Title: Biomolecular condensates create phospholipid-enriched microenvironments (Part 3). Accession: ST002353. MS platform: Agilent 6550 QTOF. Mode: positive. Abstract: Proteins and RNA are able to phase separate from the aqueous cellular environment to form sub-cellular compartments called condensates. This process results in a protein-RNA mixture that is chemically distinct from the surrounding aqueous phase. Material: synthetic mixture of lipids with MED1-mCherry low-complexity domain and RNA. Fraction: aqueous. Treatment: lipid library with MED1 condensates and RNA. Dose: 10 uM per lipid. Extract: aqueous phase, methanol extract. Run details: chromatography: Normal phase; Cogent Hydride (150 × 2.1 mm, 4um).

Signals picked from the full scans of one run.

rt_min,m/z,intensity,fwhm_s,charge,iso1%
1.61,341.270,1.3e4,8,-,-
1.61,196.169,1.3e4,8,-,-
1.61,307.299,1.2e4,9,-,-
1.61,153.091,1.2e4,8,-,-
1.61,155.106,1.1e4,9,-,-
1.61,367.310,1.1e4,5,-,-
1.61,431.367,1.0e4,4,-,-
1.61,280.190,1.0e4,7,-,-
1.61,133.101,1.0e4,7,-,-
1.61,222.120,1.0e4,5,-,-
1.61,193.124,9.8e3,8,-,-
1.61,269.139,9.7e3,4,-,-
1.61,197.118,9.6e3,6,-,-
1.61,300.255,9.1e3,5,-,-
1.61,275.166,9.1e3,5,-,-
1.61,298.202,9.0e3,7,-,-
1.61,349.294,9.0e3,4,-,-
1.61,165.091,8.5e3,7,-,-
1.61,595.504,7.7e3,4,-,-
1.61,185.117,7.6e3,5,-,-
1.62,260.165,4.3e4,9,-,-
1.62,272.222,4.0e4,18,-,-
1.62,383.361,3.3e4,6,-,-
1.62,123.080,3.2e4,12,-,-
1.62,95.085,3.1e4,18,-,-
1.62,250.179,3.1e4,5,-,-
1.62,244.225,2.8e4,4,-,-
1.62,254.175,2.5e4,8,-,-
1.62,317.056,2.4e4,10,-,-
1.62,388.340,2.0e4,6,-,-
1.62,344.316,1.9e4,4,-,-
1.62,237.185,1.9e4,8,-,-
1.62,197.154,1.9e4,9,-,-
1.62,309.208,1.9e4,8,-,-
1.62,239.162,1.9e4,8,-,-
1.62,211.134,1.7e4,8,-,-
1.62,267.160,1.6e4,8,-,-
1.62,332.184,1.6e4,6,-,-
1.62,213.149,1.5e4,8,-,-
1.62,236.164,1.5e4,9,-,-
1.62,311.256,1.4e4,9,-,-
1.62,199.169,1.3e4,9,-,-
1.62,436.365,1.3e4,4,-,-
1.62,179.142,1.3e4,5,-,-
1.62,230.175,1.3e4,9,-,-
1.62,223.168,1.3e4,9,-,-
1.62,137.096,1.3e4,8,-,-
1.62,299.221,1.2e4,6,-,-
1.62,325.276,1.2e4,6,-,-
1.62,251.200,1.2e4,8,-,-
1.62,227.129,1.2e4,6,-,-
1.62,123.116,1.2e4,10,-,-
1.62,292.226,1.2e4,8,-,-
1.62,285.240,1.2e4,6,-,-
1.62,141.091,1.2e4,7,-,-
1.62,111.080,1.2e4,7,-,-
1.62,253.179,1.2e4,8,-,-
1.62,111.044,1.1e4,6,-,-
1.62,302.197,1.1e4,7,-,-
1.62,270.209,1.1e4,7,-,-
1.62,229.146,1.1e4,9,-,-
1.62,149.059,1.1e4,6,-,-
1.62,269.176,1.1e4,5,-,-
1.62,322.285,1.0e4,5,-,-
1.62,246.171,1.0e4,6,-,-
1.62,253.144,9.8e3,4,-,-
1.62,235.169,9.8e3,7,-,-
1.62,203.106,9.8e3,5,-,-
1.62,277.247,9.7e3,6,-,-
1.62,337.203,9.7e3,6,-,-
1.62,341.305,9.7e3,6,-,-
1.62,215.128,9.6e3,6,-,-
1.62,259.157,9.6e3,6,-,-
1.62,281.209,9.4e3,6,-,-
1.62,305.269,9.3e3,4,-,-
1.62,139.111,9.2e3,5,-,-
1.62,185.153,9.1e3,7,-,-
1.62,265.180,9.1e3,7,-,-
1.62,163.075,8.9e3,5,-,-
1.62,344.280,8.8e3,4,-,-
1.62,325.307,8.6e3,4,-,-
1.62,328.250,8.3e3,6,-,-
1.62,241.146,8.2e3,4,-,-
1.62,240.162,8.1e3,5,-,-
1.62,281.175,8.1e3,5,-,-
1.62,139.075,7.7e3,4,-,-
1.62,341.197,7.4e3,6,-,-
1.64,384.311,2.8e4,12,-,-
1.64,503.098,2.3e4,4,-,-
1.64,307.201,2.1e4,9,-,-
1.64,314.270,2.0e4,8,-,-
1.64,240.196,2.0e4,11,-,-
1.64,773.589,2.0e4,8,1,56
1.64,97.064,1.7e4,14,-,-
1.64,370.259,1.7e4,9,-,-
1.64,312.254,1.7e4,8,-,-
1.64,169.086,1.6e4,8,-,-
1.64,236.128,1.6e4,7,-,-
1.64,428.383,1.5e4,9,-,-
1.64,529.433,1.5e4,4,-,-
1.64,313.162,1.5e4,6,-,-
1.64,342.227,1.5e4,8,-,-
1.64,364.284,1.4e4,6,-,-
1.64,183.138,1.4e4,6,-,-
1.64,256.192,1.4e4,4,-,-
1.64,346.010,1.4e4,8,-,-
1.64,171.138,1.3e4,8,-,-
1.64,276.192,1.2e4,8,-,-
1.64,167.107,1.2e4,8,-,-
1.64,327.253,1.2e4,8,-,-
1.64,264.196,1.1e4,7,-,-
1.64,222.148,1.0e4,8,-,-
1.64,238.180,1.0e4,6,-,-
1.64,217.107,1.0e4,5,-,-
1.64,254.141,9.9e3,5,-,-
1.64,411.350,9.9e3,5,-,-
1.64,262.176,9.0e3,6,-,-
1.64,283.189,8.7e3,4,-,-
1.64,285.171,8.5e3,5,-,-
1.64,267.124,8.0e3,7,-,-
1.64,115.075,8.0e3,7,-,-
1.64,328.211,7.6e3,6,-,-
1.64,326.231,7.4e3,5,-,-
1.66,580.443,4.3e4,4,-,-
1.66,283.061,3.4e4,6,-,-
1.66,316.284,2.3e4,4,-,-
1.66,629.152,2.1e4,29,-,-
1.66,284.185,1.0e4,4,-,-
1.66,473.266,8.1e3,6,-,-
1.67,151.024,4.0e4,4,-,-
1.67,85.010,3.4e4,4,-,-
1.67,518.065,3.3e4,3,-,-
1.67,454.374,2.9e4,4,-,-
1.67,258.207,2.9e4,12,-,-
1.69,415.085,3.6e4,10,-,-
1.69,544.124,1.8e4,6,-,-
1.69,402.321,1.5e4,9,-,-
1.71,776.136,3.2e4,20,-,-
1.71,172.133,3.0e4,5,-,-
1.72,577.083,1.7e4,6,-,-
1.72,396.394,1.4e4,6,-,-
1.74,177.088,2.5e4,54,-,-
1.74,247.093,1.7e4,36,-,-
1.74,324.094,1.4e4,5,-,-
1.76,664.461,3.4e4,7,-,-
1.76,281.248,2.5e4,33,-,-
1.76,253.215,1.6e4,51,-,-
1.77,296.106,2.2e4,34,-,-
1.79,380.014,2.4e4,6,-,-
1.81,150.988,1.8e4,17,-,-
1.82,292.114,2.7e4,29,-,-
1.82,301.211,2.5e4,19,-,-
1.84,788.609,4.6e4,7,1,50
1.84,573.179,1.7e4,4,-,-
1.87,143.081,1.2e4,26,-,-
1.89,655.145,4.9e4,16,1,31
1.89,688.521,4.7e4,10,1,38
1.89,159.076,3.0e4,28,-,-
1.89,329.096,2.7e4,31,-,-
1.89,89.034,2.6e4,51,-,-
1.89,766.531,1.7e4,7,-,-
1.89,314.096,1.7e4,29,-,-
1.89,501.132,1.4e4,23,-,-
1.89,172.133,1.2e4,13,-,-
1.89,324.093,1.2e4,9,-,-
1.89,724.099,1.0e4,5,-,-
1.91,446.091,2.0e4,20,-,-
1.91,272.187,1.9e4,35,-,-
1.91,279.231,1.4e4,36,-,-
1.92,192.086,1.6e4,12,-,-
1.92,371.075,1.6e4,11,-,-
1.92,199.134,1.6e4,30,-,-
1.92,192.070,1.4e4,7,-,-
1.92,335.231,1.2e4,41,-,-
1.94,187.072,4.1e4,27,-,-
1.94,268.067,2.8e4,14,-,-
1.94,129.065,2.6e4,31,-,-
1.94,370.224,1.8e4,4,-,-
1.94,301.237,1.5e4,23,-,-
1.94,238.179,1.0e4,18,-,-
1.96,149.022,4.2e4,26,-,-
1.96,321.129,4.0e4,33,-,-
1.96,131.081,3.5e4,28,-,-
1.96,255.159,3.3e4,24,-,-
1.96,255.195,3.2e4,32,-,-
1.96,255.231,3.0e4,28,-,-
1.96,241.216,3.0e4,32,-,-
1.96,271.227,2.2e4,41,-,-
1.96,432.239,2.0e4,40,-,-
1.96,257.176,2.0e4,32,-,-
1.96,492.390,1.9e4,19,-,-
1.96,121.051,1.8e4,34,-,-
1.96,278.181,1.6e4,37,-,-
1.96,251.197,1.4e4,28,-,-
1.96,256.263,1.3e4,16,-,-
1.96,199.096,1.3e4,25,-,-
1.96,227.129,1.3e4,40,-,-
1.96,338.234,1.2e4,24,-,-
1.96,249.110,1.1e4,9,-,-
1.96,289.248,1.1e4,15,-,-
